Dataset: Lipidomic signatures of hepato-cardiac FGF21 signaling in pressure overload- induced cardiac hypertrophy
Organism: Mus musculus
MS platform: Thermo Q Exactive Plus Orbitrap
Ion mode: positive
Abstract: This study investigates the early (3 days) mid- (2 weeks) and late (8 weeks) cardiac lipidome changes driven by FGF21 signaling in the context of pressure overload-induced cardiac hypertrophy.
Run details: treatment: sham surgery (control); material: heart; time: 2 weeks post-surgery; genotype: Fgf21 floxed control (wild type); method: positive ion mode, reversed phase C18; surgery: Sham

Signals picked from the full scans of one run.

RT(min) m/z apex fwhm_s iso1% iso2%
7.61 636.5924 8.9e4 5 - -
7.64 866.6360 4.8e5 14 50 -
7.64 1432.0349 3.4e5 10 72 -
7.64 445.3668 2.4e5 16 - -
7.64 519.7134 2.3e5 12 92 -
7.64 803.6249 2.3e5 10 - -
7.64 1474.0813 1.7e5 8 - -
7.64 817.6418 1.5e5 8 - -
7.64 290.2682 1.3e5 62 - -
7.64 341.3042 1.1e5 48 - -
7.64 496.4203 1.1e5 49 - -
7.64 718.5645 8.9e4 7 - -
7.64 1486.0211 8.6e4 10 - -
7.67 747.6035 2.4e6 10 - -
7.67 790.5386 1.9e6 10 59 -
7.67 575.5028 6.0e5 9 47 -
7.67 772.5143 2.1e5 15 - -
7.67 780.0708 1.4e5 15 - -
7.67 849.6278 1.4e5 11 - -
7.67 389.3963 1.3e5 70 - -
7.67 153.0907 9.7e4 49 - -
7.67 235.1687 9.6e4 29 - -
7.67 270.3149 9.0e4 55 - -
7.67 390.0368 8.0e4 12 - -
7.71 692.5588 2.7e6 13 38 9
7.71 385.2728 4.4e5 11 32 -
7.71 730.5145 3.7e5 8 48 -
7.71 762.5406 1.9e5 15 67 -
7.71 1482.0866 1.6e5 8 51 -
7.71 506.4923 1.3e5 6 - -
7.71 726.5812 1.1e5 20 - -
7.71 334.1852 9.6e4 49 - -
7.71 575.4799 9.4e4 10 - -
7.71 211.1325 8.4e4 55 - -
7.73 787.5942 2.3e6 13 17 -
7.73 835.6307 1.8e6 11 51 13
7.73 607.5079 1.8e6 9 48 14
7.73 526.2922 1.2e6 9 27 7
7.73 849.6467 9.9e5 11 - -
7.73 508.2815 9.8e5 9 35 -
7.73 364.2602 4.3e5 9 25 -
7.73 656.5237 4.1e5 9 44 -
7.73 1494.0886 3.1e5 11 83 -
7.73 606.5081 2.8e5 9 - -
7.73 524.5036 1.5e5 8 - -
7.73 161.1071 1.4e5 42 - -
7.73 749.1916 1.3e5 8 - -
7.73 747.8556 1.2e5 9 - -
7.73 540.5346 9.8e4 19 - -
7.73 191.5586 9.8e4 6 - -
7.73 546.3990 9.6e4 7 - -
7.73 1488.0371 9.4e4 11 - -
7.73 339.2886 9.3e4 44 - -
7.73 438.2973 8.2e4 11 - -
7.73 266.2835 7.8e4 4 - -
7.75 770.5086 1.8e6 15 45 -
7.75 860.5948 1.7e5 12 - -
7.75 786.4839 1.6e5 15 - -
7.75 641.5498 1.6e5 8 - -
7.75 362.3683 1.4e5 57 - -
7.75 300.1438 1.1e5 47 - -
7.75 165.0908 8.6e4 47 - -
7.75 392.2867 8.4e4 9 - -
7.75 348.3254 8.2e4 40 - -
7.75 355.2832 8.0e4 49 - -
7.75 452.3939 7.7e4 64 - -
7.76 717.5622 4.1e5 16 - -
7.76 824.6276 3.3e5 18 64 28
7.76 910.6296 2.3e5 10 42 -
7.76 226.1797 1.2e5 36 - -
7.76 169.0856 1.2e5 60 - -
7.76 274.1641 1.0e5 26 - -
7.76 267.1585 8.4e4 58 - -
7.77 826.5565 2.3e5 13 52 -
7.77 163.0751 2.1e5 62 - -
7.77 702.5885 1.2e5 8 - -
7.80 222.1121 1.2e5 35 - -
7.80 458.4712 1.2e5 69 - -
7.80 815.5741 1.2e5 5 - -
7.82 860.6152 9.3e5 16 54 17
7.82 716.5586 8.0e5 16 - -
7.82 627.5343 4.4e5 14 45 -
7.82 843.5844 4.0e5 13 46 -
7.82 848.6064 1.0e5 5 - -
7.82 328.1959 8.6e4 68 - -
7.83 1490.0552 1.2e6 10 87 43
7.83 913.6616 1.9e5 10 51 -
7.83 927.6777 1.3e5 13 63 -
7.83 871.6166 1.3e5 10 76 -
7.83 879.6561 8.2e4 7 - -
7.83 556.5290 7.8e4 6 - -
7.86 800.5191 2.7e5 9 50 -
7.86 225.1310 2.4e5 70 - -
7.86 637.5190 1.6e5 9 62 -
7.86 484.3838 1.5e5 68 - -
7.86 865.6424 1.5e5 10 - -
7.86 756.5295 1.1e5 6 - -
7.86 885.6326 1.1e5 14 - -
7.86 864.5724 9.7e4 14 - -
7.88 536.5032 6.8e5 9 39 -
7.88 1484.0662 5.2e5 7 80 42
7.88 554.5139 4.9e5 8 38 -
7.88 601.5185 4.4e5 9 39 -
7.88 829.6409 3.0e5 11 - -
7.88 195.1225 1.6e5 27 - -
7.88 843.6577 1.6e5 8 37 -
7.88 228.1954 1.2e5 63 - -
7.88 500.3705 8.5e4 29 - -
7.92 804.5884 2.6e6 13 49 -
7.92 838.5591 4.9e5 19 59 -
7.92 801.0792 4.4e5 11 81 -
7.92 854.6369 3.8e5 13 57 -
7.92 807.6349 2.4e5 8 - -
7.92 184.1806 1.4e5 68 - -
7.92 318.1904 1.4e5 42 - -
7.92 836.5878 1.0e5 9 - -
7.92 401.2941 9.3e4 8 - -
7.92 358.3672 8.4e4 47 - -
7.94 224.1277 1.6e6 35 - -
7.94 861.6469 8.1e5 13 45 -
7.94 534.3892 4.0e5 12 87 -
7.94 633.5237 3.9e5 12 61 -
7.94 630.5088 3.9e5 9 39 -
7.94 875.6628 3.8e5 10 57 20
7.94 812.4981 1.6e5 12 60 -
7.94 401.0432 1.3e5 13 - -
7.94 390.2757 1.2e5 8 - -
7.94 468.3889 1.0e5 58 - -
7.94 425.4903 7.7e4 40 - -
7.97 796.5256 1.7e6 13 51 12
7.97 718.5752 1.7e6 30 45 11
7.97 814.5572 1.3e6 19 48 10
7.97 804.5535 9.3e5 12 48 -
7.97 194.1173 4.7e5 64 - -
7.97 818.5661 2.9e5 14 47 -
7.97 736.5285 1.9e5 12 50 -
7.97 840.6211 1.2e5 19 56 -
7.97 516.3314 1.1e5 32 - -
7.97 448.2898 8.3e4 55 - -
7.97 172.1522 8.3e4 65 - -
7.99 740.6041 5.7e5 10 49 -
7.99 844.6195 1.4e5 13 63 -
7.99 179.1064 9.1e4 57 - -
7.99 416.3726 7.9e4 38 - -
8.01 167.1540 9.2e5 53 - -
8.01 164.1432 4.6e5 51 - -
8.01 868.6545 1.9e5 12 54 -
8.01 502.3155 1.6e5 41 41 -
8.01 156.1381 9.7e4 67 - -
8.01 418.2793 9.3e4 43 - -
8.01 460.3263 8.2e4 18 - -
8.03 274.2733 2.8e5 69 - -
8.03 781.5555 1.3e5 20 - -
8.03 864.6215 1.1e5 19 58 -
8.03 818.5072 1.1e5 9 - -
8.03 302.3047 1.0e5 43 - -
8.03 286.3098 9.7e4 35 - -
8.03 208.1329 9.2e4 67 - -
8.03 320.2061 9.1e4 38 - -
8.03 694.4965 8.3e4 31 - -
8.04 334.3369 2.4e5 117 - -
8.04 178.1224 1.8e5 36 - -
8.04 374.2530 1.3e5 25 - -
8.04 402.2843 8.6e4 32 - -
8.05 404.2636 1.0e5 53 - -
8.05 334.2216 9.4e4 27 - -
8.05 230.2474 9.4e4 50 - -
8.05 446.3105 7.9e4 53 - -
8.07 591.5345 2.4e5 13 49 -
8.07 780.5748 1.2e5 10 - -
8.07 388.2686 1.1e5 23 - -
8.07 167.1177 1.1e5 53 - -
8.09 754.5394 1.6e5 14 - -
8.09 528.4102 1.3e5 65 - -
8.09 460.2684 1.2e5 27 - -
8.09 346.2217 1.1e5 32 - -
8.09 406.2792 9.8e4 32 - -
8.09 366.2479 8.8e4 27 - -
8.09 352.2323 8.0e4 29 - -
8.10 772.5271 6.5e5 9 50 -
8.10 805.6421 1.2e5 10 - -
8.10 837.6469 1.2e5 9 61 -
8.10 625.5191 9.3e4 16 51 -
8.10 176.1279 9.2e4 33 - -
8.12 706.5408 9.8e5 8 44 10
8.12 171.1853 8.7e5 38 - -
8.12 853.6419 1.1e5 13 - -
8.12 432.2950 9.5e4 31 - -
8.12 609.5240 9.3e4 9 - -
8.12 378.2480 8.9e4 21 - -
8.13 788.5199 4.6e5 14 49 -
8.13 826.6432 2.9e5 12 49 -
8.13 800.6281 2.8e5 13 47 -
8.13 719.6058 2.7e5 12 47 -
8.13 458.3755 2.5e5 7 29 31
8.13 239.1484 2.0e5 72 - -
8.13 178.1587 1.7e5 87 - -
8.13 828.5512 1.4e5 17 44 -
8.13 711.4963 1.1e5 7 - -
8.13 362.2165 9.7e4 50 - -
8.13 474.2842 9.1e4 52 - -
8.13 755.5422 8.2e4 12 - -
8.15 169.1697 7.8e5 38 - -
8.15 162.0758 2.3e5 33 - -
8.15 185.9831 1.2e5 69 - -
8.15 348.2373 9.6e4 52 - -
8.15 229.2270 8.9e4 65 - -
8.15 302.1955 8.1e4 63 - -
8.17 632.5251 1.2e6 8 41 8
8.17 376.2323 9.6e4 33 - -
8.17 674.5722 8.8e4 6 - -
8.17 258.2786 8.3e4 32 - -
8.18 186.0578 6.3e5 57 - -
8.18 764.5576 4.5e5 13 44 -
8.18 921.6685 2.4e5 11 66 -
8.18 660.5566 1.8e5 7 38 -
8.18 637.4802 1.7e5 6 49 -
8.18 655.5663 1.3e5 9 43 -
8.18 180.1380 1.2e5 32 - -
8.18 360.2373 1.1e5 32 - -
8.18 196.1329 1.0e5 34 - -
8.18 390.2479 1.0e5 31 - -
8.18 362.2529 9.1e4 31 - -
8.18 615.4987 8.1e4 6 - -
8.20 171.1489 6.0e5 49 - -
8.20 656.5250 1.9e5 12 48 -
8.20 935.6845 1.6e5 9 54 -
8.20 152.1067 1.2e5 85 - -
8.21 879.6215 1.3e5 8 62 -
8.21 513.8423 1.2e5 21 - -
8.21 364.2322 1.0e5 30 - -
8.23 830.6385 2.3e5 7 48 -
8.23 852.6578 2.2e5 8 61 -
8.23 212.2117 1.5e5 87 - -
8.23 826.5737 1.1e5 7 54 -
8.25 629.5505 1.9e5 11 41 -
8.25 798.5416 1.3e5 5 - -
8.27 892.6541 1.0e6 20 61 -
8.27 800.5586 8.9e5 12 53 16
8.27 746.5097 7.8e5 7 46 -
8.27 779.6138 4.6e5 7 56 -
8.27 390.3099 3.3e5 9 52 -
8.27 385.2729 2.8e5 25 - -
8.27 368.4242 2.4e5 74 - -
8.27 195.1225 1.9e5 5 - -
8.27 713.8325 1.7e5 5 109 -
8.27 305.3024 1.3e5 83 - -
8.27 1490.0548 1.3e5 5 129 -
8.27 737.5779 1.3e5 5 - -
8.30 732.5561 9.9e5 7 - -
8.30 674.5116 6.8e5 12 49 -
8.30 886.6309 3.2e5 6 - -
8.33 820.6207 1.6e6 10 55 -
8.33 1448.0443 1.6e6 7 84 55
8.33 502.2917 4.9e5 11 - -
8.33 583.5078 4.0e5 14 - -
8.33 484.2812 3.6e5 13 - -
8.33 825.6475 2.8e5 11 - -
8.33 584.5105 2.6e5 9 - -
8.36 798.6011 1.4e6 11 65 -
8.36 1455.1232 8.5e5 10 102 -
8.36 364.2601 2.6e5 11 - -
8.39 208.5224 3.2e5 11 - -
8.39 935.7182 2.9e5 6 - -
8.39 848.6120 2.7e5 30 - -
8.39 194.1606 2.5e5 8 - -
8.42 838.5893 1.0e6 11 - -
8.42 833.6040 7.5e5 9 - -
8.42 833.8036 6.6e5 14 53 -
8.42 195.1395 4.1e5 7 - -
8.42 209.0244 4.0e5 11 - -
8.42 514.5339 2.5e5 24 - -
8.42 195.2524 1.8e5 6 - -
8.43 858.5861 3.9e5 19 - -
8.43 834.3249 3.5e5 16 - -
8.43 195.1377 2.4e5 11 - -
8.43 209.0225 1.8e5 11 - -
8.43 185.0569 1.2e5 7 - -
8.45 208.7708 9.5e5 14 - -
8.45 534.7229 2.0e5 16 - -
8.47 226.1197 3.4e5 14 - -
8.48 808.5854 6.8e5 29 - -
8.48 1481.1395 3.7e5 6 - -
8.48 609.5239 3.5e5 9 - -
8.48 548.5394 3.0e5 9 - -
8.48 1475.0637 2.9e5 14 - -
8.48 849.6151 1.8e5 12 - -
8.51 1465.1657 1.1e6 9 90 38
8.51 858.5862 4.8e5 16 - -
8.51 819.6120 4.1e5 10 - -
8.51 574.9174 3.2e5 10 - -
8.51 797.5890 2.6e5 12 - -
8.51 872.5548 2.6e5 16 - -
8.51 536.1265 2.5e5 8 - -
8.54 762.5420 2.5e6 11 49 13
8.54 860.5950 8.2e5 11 74 -
8.54 195.5465 6.9e5 12 - -
8.54 790.7731 5.8e5 12 58 -
8.54 195.6601 3.4e5 8 - -
8.54 696.5786 3.3e5 13 - -
8.54 195.5441 2.7e5 13 - -
8.54 195.6842 2.5e5 8 - -
8.54 228.2316 1.7e5 13 - -
8.56 1478.1506 4.0e5 12 101 -
8.56 733.9106 1.7e5 7 - -
8.56 394.3520 8.9e4 25 - -
8.58 1484.1023 2.6e6 11 93 40
8.58 1458.0866 6.3e5 13 89 -
8.58 419.3147 2.1e5 9 - -
8.58 183.7658 2.1e5 5 - -
8.58 1180.3257 1.6e5 9 - -
8.58 747.5706 1.4e5 13 - -
8.60 780.5520 7.2e5 12 55 -
8.60 837.5453 3.3e5 12 - -
8.60 575.4194 3.1e5 11 - -
8.60 842.5793 2.2e5 23 - -
8.60 856.5609 2.2e5 14 - -
8.60 773.5273 1.9e5 15 - -
8.60 367.3074 1.7e5 7 74 -
8.60 697.5824 1.5e5 8 - -
8.60 735.2138 1.4e5 7 - -
8.60 458.4713 1.3e5 23 - -
8.60 892.6318 8.7e4 11 - -
8.62 683.5439 2.3e6 10 - -
8.62 1490.1107 2.6e5 9 93 58
8.62 424.4868 1.8e5 32 - -
8.62 1173.8471 1.5e5 5 - -
8.62 240.2429 1.3e5 23 - -
8.62 196.1329 1.0e5 14 - -
8.62 302.3046 8.9e4 12 - -
8.63 756.5502 2.8e6 10 45 -
8.63 806.6056 1.0e6 15 64 14
8.63 337.2729 2.3e5 10 - -
8.63 746.5678 2.0e5 7 - -
8.63 812.5453 1.7e5 9 - -
8.63 878.6376 1.4e5 10 - -
8.63 556.4923 1.4e5 5 - -
8.63 605.5499 1.3e5 9 53 -
8.63 496.4201 1.2e5 14 - -
8.63 222.1120 1.1e5 19 - -
8.63 816.5895 1.0e5 10 - -
8.65 770.6041 2.9e6 15 50 13
8.65 171.1488 6.2e5 5 - -
8.65 175.1227 1.6e5 11 - -
8.65 152.0703 1.1e5 29 - -
8.66 792.6208 6.7e5 12 47 -
8.66 684.5470 5.0e5 10 23 -
8.66 772.5237 4.5e5 11 - -
8.66 162.0757 1.7e5 29 - -
8.66 779.5660 1.7e5 7 - -
8.66 778.6049 1.6e5 13 - -
8.66 195.1223 1.6e5 17 - -
8.66 513.8421 1.6e5 7 - -
8.66 385.2727 1.0e5 8 - -
8.66 424.3625 9.2e4 22 - -
8.68 840.5733 1.5e6 19 48 -
8.68 224.1276 1.0e6 14 16 -
8.68 726.5883 2.9e5 12 52 -
8.68 368.4242 2.3e5 29 - -
8.68 388.2532 1.2e5 32 - -
8.68 193.1220 8.3e4 13 - -
8.69 169.1696 7.0e5 7 - -
8.69 346.3096 1.6e5 12 - -
8.69 486.5026 1.6e5 18 - -
8.69 362.3683 1.3e5 15 - -
8.69 269.2105 1.0e5 13 - -
8.69 486.3548 9.2e4 20 - -
8.69 327.0074 8.5e4 22 - -
8.69 653.4464 7.9e4 5 - -
8.71 758.5546 3.0e5 10 50 -
8.71 158.1536 1.5e5 28 - -
8.71 185.9831 1.4e5 15 - -
8.71 528.4099 1.3e5 20 - -
8.71 665.5136 1.2e5 13 - -
8.71 214.2273 1.0e5 27 - -
8.71 660.4893 9.8e4 24 - -
8.71 176.1278 9.7e4 22 - -
8.71 813.6106 9.3e4 5 - -
8.71 720.5545 8.5e4 12 - -
8.72 167.1540 8.6e5 9 - -
8.72 186.0578 3.5e5 19 - -
8.72 212.2117 1.4e5 23 - -
8.74 224.1276 1.2e6 11 - -
8.74 164.1431 4.4e5 23 - -
8.74 1434.0873 3.6e5 9 89 49
8.74 344.2270 1.5e5 29 - -
8.74 1186.8557 8.5e4 4 - -
8.74 360.2373 8.1e4 10 - -
8.75 169.1696 6.2e5 9 - -
8.75 1491.1815 2.8e5 14 76 44
8.75 613.1812 2.1e5 8 - -
8.75 730.5747 2.0e5 13 - -
8.75 1482.0844 1.8e5 13 - -
8.75 186.8511 1.4e5 15 - -
8.75 780.6050 1.3e5 4 - -
8.75 819.5740 9.9e4 5 - -
8.75 328.1957 9.0e4 9 - -
8.75 208.1328 8.8e4 21 - -
8.75 556.4413 8.3e4 9 - -
8.75 723.5146 7.8e4 6 - -
